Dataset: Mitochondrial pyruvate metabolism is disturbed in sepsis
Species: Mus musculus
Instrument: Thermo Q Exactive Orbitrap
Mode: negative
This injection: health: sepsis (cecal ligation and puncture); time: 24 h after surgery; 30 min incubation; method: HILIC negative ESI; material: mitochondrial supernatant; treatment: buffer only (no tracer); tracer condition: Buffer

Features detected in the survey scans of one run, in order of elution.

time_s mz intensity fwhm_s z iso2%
1594 169.012 7.5e5 51 - -
1594 241.191 7.1e5 19 - -
1594 370.167 5.2e5 16 - -
1594 359.289 4.1e5 13 - -
1594 380.253 1.1e6 16 - -
1594 256.227 7.5e5 18 - -
1594 382.222 6.5e5 110 - -
1594 246.980 6.3e5 16 - -
1594 395.326 5.4e5 12 - -
1594 413.264 5.0e5 149 - -
1594 283.201 4.7e5 34 - -
1594 380.206 4.0e5 87 - -
1594 235.017 4.0e5 16 - -
1594 241.155 3.9e5 14 - -
1594 117.925 3.8e5 55 - -
1594 317.019 3.8e5 6 - -
1594 492.344 3.2e5 5 - -
1594 439.280 2.9e5 7 - -
1595 308.146 1.6e6 34 - -
1595 277.027 8.1e5 11 - -
1595 636.459 6.6e5 13 - -
1595 347.232 6.0e5 51 - -
1595 303.003 4.9e5 11 - -
1595 183.027 4.8e5 34 - -
1595 285.189 3.7e5 18 - -
1595 102.932 3.6e5 79 - -
1595 285.217 3.2e5 11 - -
1595 223.019 1.1e7 18 1 -
1595 169.048 2.6e6 32 - -
1595 263.011 2.3e6 14 - -
1595 345.013 1.3e6 10 - -
1595 209.004 1.0e6 19 - -
1595 325.200 9.3e5 16 - -
1595 291.006 6.7e5 14 - -
1595 226.108 3.0e5 7 - -
1596 305.021 5.2e6 13 1 -
1596 328.211 4.4e6 35 1 -
1596 387.024 1.4e6 9 - -
1596 320.221 1.0e6 38 - -
1596 98.939 7.0e5 156 - -
1596 319.214 5.0e5 23 - -
1596 298.162 4.8e5 8 - -
1596 100.926 4.3e5 127 - -
1596 232.170 3.7e5 11 - -
1596 427.017 3.4e5 4 - -
1596 127.996 3.3e5 9 - -
1596 241.105 3.1e5 7 - -
1597 276.159 8.5e6 13 1 -
1597 697.537 3.0e6 13 - -
1597 328.222 1.0e6 14 - -
1597 435.247 7.0e5 11 - -
1597 631.481 5.1e5 10 - -
1597 358.161 5.0e5 10 - -
1597 158.127 3.4e5 11 - -
1597 703.520 3.3e5 6 - -
1597 127.001 5.1e6 32 - -
1597 629.464 1.1e6 13 1 -
1597 350.270 6.3e5 15 - -
1597 390.149 4.2e5 17 - -
1597 112.002 3.3e5 7 - -
1597 284.241 3.2e5 3 - -
1598 316.247 1.4e6 17 - -
1598 398.253 6.1e5 30 - -
1598 316.167 5.8e5 22 - -
1598 324.180 4.3e5 55 - -
1598 559.375 3.2e5 3 - -
1598 227.165 1.5e6 15 - -
1598 698.541 1.3e6 13 1 -
1598 702.516 6.8e5 11 - -
1598 480.216 5.6e5 14 - -
1598 576.421 5.5e5 18 - -
1598 384.240 5.4e5 11 - -
1598 455.348 3.2e5 6 - -
1598 157.012 2.9e5 15 - -
1599 356.242 7.3e5 36 - -
1599 344.233 5.6e5 13 - -
1599 141.020 4.6e5 13 - -
1599 340.247 4.3e5 14 - -
1599 563.407 4.0e5 11 - -
1599 319.201 3.4e5 12 - -
1599 259.190 3.0e5 5 - -
1600 355.258 4.3e6 46 1 -
1601 208.134 2.8e6 28 1 -
1601 595.505 5.4e5 15 - -
1601 306.206 5.2e6 13 1 -
1601 300.216 2.3e6 24 1 -
1602 222.149 2.0e6 26 - -
1602 575.418 1.3e6 21 - -
1602 267.215 8.3e5 18 - -
1602 185.043 7.3e5 45 - -
1602 193.123 3.0e5 7 - -
1603 373.269 1.2e6 23 - -
1603 171.150 4.2e5 16 - -
1603 200.092 3.4e5 31 - -
1603 359.225 5.5e5 30 - -
1603 368.206 3.2e5 3 - -
1603 223.153 3.0e5 5 - -
1604 266.211 5.0e6 19 - -
1604 317.198 1.4e6 18 - -
1604 259.136 5.6e5 17 - -
1604 257.194 4.1e5 13 - -
1604 508.375 3.6e5 15 - -
1604 313.219 3.3e5 20 - -
1604 270.134 3.1e5 17 - -
1604 411.260 3.0e5 11 - -
1604 328.247 3.0e5 5 - -
1605 260.186 1.0e6 25 - -
1605 380.242 6.1e5 19 - -
1605 357.209 5.1e5 20 - -
1605 377.273 3.7e5 15 - -
1605 86.061 3.2e5 4 - -
1605 401.328 3.2e5 11 - -
1605 400.232 2.9e5 10 - -
1605 436.280 3.2e5 13 - -
1606 358.221 2.6e6 44 - -
1606 213.168 1.8e6 18 - -
1607 409.269 1.1e6 15 - -
1607 343.302 9.5e5 18 - -
1607 394.292 6.0e5 17 - -
1607 352.211 5.7e5 141 - -
1607 374.216 4.1e5 26 - -
1607 241.163 3.4e5 18 - -
1607 335.232 3.4e5 12 - -
1608 313.292 2.5e6 19 - -
1609 423.321 6.2e5 21 - -
1609 224.165 8.7e6 14 - -
1609 326.232 7.9e6 26 1 3
1609 342.299 4.5e6 19 - -
1609 342.246 3.7e6 20 1 -
1609 356.206 2.4e6 21 - -
1609 200.165 1.8e6 26 - -
1609 334.177 7.3e5 19 - -
1609 302.188 7.1e5 18 - -
1609 271.202 5.8e5 15 - -
1609 211.181 3.7e5 21 - -
1609 331.222 3.3e5 26 - -
1609 368.206 3.2e5 6 - -
1610 319.195 5.3e5 16 - -
1610 251.176 3.6e5 12 - -
1610 229.163 3.2e5 10 - -
1611 324.216 1.2e6 53 - -
1611 525.354 4.7e5 33 - -
1611 439.280 4.3e5 131 - -
1611 433.270 3.1e5 4 - -
1611 379.222 5.3e5 27 - -
1611 257.186 4.2e5 28 - -
1611 511.375 3.6e5 8 - -
1612 469.291 3.4e5 10 - -
1613 372.237 1.6e6 17 - -
1613 295.237 1.5e6 39 - -
1613 249.149 4.2e5 9 - -
1613 97.029 3.4e5 22 - -
1613 225.168 1.2e6 15 - -
1613 414.304 6.0e5 25 - -
1613 239.126 5.0e5 15 - -
1613 411.249 3.7e5 55 - -
1614 131.944 2.4e6 300 - -
1614 115.076 1.8e6 19 - -
1614 293.186 1.5e6 14 - -
1614 357.274 1.2e6 25 - -
1614 128.950 1.1e6 281 - -
1614 262.180 9.9e5 20 - -
1614 174.113 7.9e5 155 - -
1614 355.294 4.1e5 43 - -
1614 401.264 3.6e5 13 - -
1614 213.149 3.5e5 20 - -
1614 297.253 3.4e5 14 - -
1614 248.165 3.4e5 9 - -
1614 194.082 3.1e5 9 - -
1614 152.072 2.9e5 8 - -
1614 313.212 1.9e6 26 1 -
1614 125.097 1.7e6 23 - -
1614 101.934 1.5e6 178 - -
1614 265.180 1.5e6 16 - -
1614 371.245 3.7e5 13 - -
1614 98.025 3.3e5 41 - -
1615 425.264 4.5e5 118 - -
1615 351.235 3.5e5 14 - -
1615 241.155 3.5e5 14 - -
1615 494.395 3.2e5 13 - -
1615 345.238 3.0e5 7 - -
1615 275.185 1.4e6 23 - -
1615 373.241 4.2e5 14 - -
1615 263.164 4.1e5 15 - -
1615 209.118 3.3e5 7 - -
1617 296.241 3.0e5 14 - -
1617 651.478 5.4e5 11 - -
1617 134.025 2.9e5 11 - -
1618 716.532 1.0e6 9 1 -
1618 128.108 2.4e6 11 - -
1618 290.196 1.4e6 17 - -
1618 757.508 9.7e5 10 1 -
1618 531.266 4.8e5 11 - -
1618 187.061 3.0e5 5 - -
1619 309.217 4.4e6 17 - -
1619 449.262 4.3e6 11 - -
1619 467.185 1.6e6 12 1 -
1619 368.256 1.5e6 12 - -
1619 650.474 1.4e6 9 - -
1619 677.485 1.3e6 12 1 -
